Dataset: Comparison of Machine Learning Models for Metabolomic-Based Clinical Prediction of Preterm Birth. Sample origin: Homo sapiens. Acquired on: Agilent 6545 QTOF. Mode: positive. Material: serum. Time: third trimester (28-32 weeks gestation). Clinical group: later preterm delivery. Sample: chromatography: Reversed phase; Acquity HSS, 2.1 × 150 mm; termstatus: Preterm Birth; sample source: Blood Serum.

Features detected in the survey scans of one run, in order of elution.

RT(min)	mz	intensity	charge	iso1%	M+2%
5.37	163.073	6.2e2	-	-	-
5.37	265.140	3.5e2	-	-	-
5.37	209.048	5.2e2	-	-	-
5.38	249.109	5.1e2	-	-	-
5.38	293.136	4.1e2	-	-	-
5.38	719.443	3.4e2	-	-	-
5.38	215.065	1.0e3	-	-	-
5.38	153.091	4.6e2	-	-	-
5.38	91.006	3.5e2	-	-	-
5.39	218.211	9.1e2	-	-	-
5.40	207.099	1.1e3	-	-	-
5.41	285.130	9.0e2	-	-	-
5.41	223.130	8.5e2	-	-	-
5.41	272.185	1.0e3	-	-	-
5.42	197.117	7.9e2	-	-	-
5.42	194.086	7.3e2	-	-	-
5.43	197.078	1.2e3	-	-	-
5.43	638.724	8.5e2	2	65	-
5.43	619.750	8.0e2	2	65	-
5.43	630.740	4.7e2	2	90	-
5.43	237.109	1.0e3	-	-	-
5.44	523.307	1.4e3	1	29	-
5.44	101.043	1.1e3	-	-	-
5.44	281.135	4.3e2	-	-	-
5.44	107.070	6.4e2	-	-	-
5.45	209.114	9.6e2	-	-	-
5.45	145.017	5.4e2	-	-	-
5.45	247.085	1.1e3	-	-	-
5.45	373.182	7.1e2	-	-	-
5.45	121.556	6.6e2	-	-	-
5.45	493.260	4.5e2	-	-	-
5.45	359.203	3.5e2	-	-	-
5.46	425.299	1.2e3	-	-	-
5.46	494.267	4.5e2	-	-	-
5.47	89.060	4.0e2	-	-	-
5.47	241.104	4.0e2	-	-	-
5.47	279.120	9.4e2	-	-	-
5.47	359.008	5.1e2	-	-	-
5.47	118.122	3.7e2	-	-	-
5.47	221.078	3.7e2	-	-	-
5.48	127.073	4.8e2	-	-	-
5.48	608.376	4.0e2	-	-	-
5.48	223.169	7.1e2	-	-	-
5.48	386.239	4.6e2	-	-	-
5.49	123.091	4.3e2	-	-	-
5.49	191.068	1.5e3	-	-	-
5.49	123.080	5.8e2	-	-	-
5.49	227.160	4.8e2	-	-	-
5.50	287.146	1.7e3	-	-	-
5.50	182.190	8.9e2	-	-	-
5.50	171.102	7.2e2	-	-	-
5.50	268.084	6.9e2	-	-	-
5.50	165.067	5.9e2	-	-	-
5.50	291.180	4.3e2	-	-	-
5.50	235.094	4.1e2	-	-	-
5.50	227.059	1.8e3	-	-	-
5.50	343.171	1.2e3	-	-	-
5.50	125.541	1.0e3	-	-	-
5.50	335.142	3.6e2	-	-	-
5.51	139.006	8.8e2	-	-	-
5.51	253.104	3.5e2	-	-	-
5.52	233.075	2.0e3	-	-	-
5.52	253.140	1.7e3	-	-	-
5.52	214.143	5.5e2	-	-	-
5.52	208.086	5.3e2	-	-	-
5.52	180.032	5.2e2	-	-	-
5.52	160.057	3.4e2	-	-	-
5.52	283.049	3.3e2	-	-	-
5.52	90.008	3.3e2	-	-	-
5.52	125.095	5.5e2	-	-	-
5.52	95.086	3.4e2	-	-	-
5.53	497.308	4.0e2	-	-	-
5.53	223.093	1.0e3	-	-	-
5.53	567.333	9.2e2	-	-	-
5.53	215.127	7.2e2	-	-	-
5.53	91.504	6.4e2	-	-	-
5.53	375.197	4.2e2	-	-	-
5.54	156.560	4.7e2	-	-	-
5.54	233.138	4.5e2	-	-	-
5.54	277.102	4.4e2	-	-	-
5.54	145.035	3.4e2	-	-	-
5.54	299.181	5.0e2	-	-	-
5.54	178.086	4.4e2	-	-	-
5.55	321.130	3.6e2	-	-	-
5.57	329.156	5.6e2	-	-	-
5.57	160.991	1.9e3	-	-	-
5.57	225.146	5.6e2	-	-	-
5.57	144.982	4.9e2	-	-	-
5.57	91.006	3.5e2	-	-	-
5.58	202.017	1.3e3	-	-	-
5.58	208.035	7.7e2	-	-	-
5.58	234.994	4.0e2	-	-	-
5.58	217.990	4.0e2	-	-	-
5.58	137.053	3.8e2	-	-	-
5.58	262.986	3.4e2	-	-	-
5.58	269.136	1.6e3	-	-	-
5.58	283.151	1.1e3	-	-	-
5.58	197.114	1.1e3	-	-	-
5.58	241.103	3.9e2	-	-	-
5.59	213.073	3.4e2	-	-	-
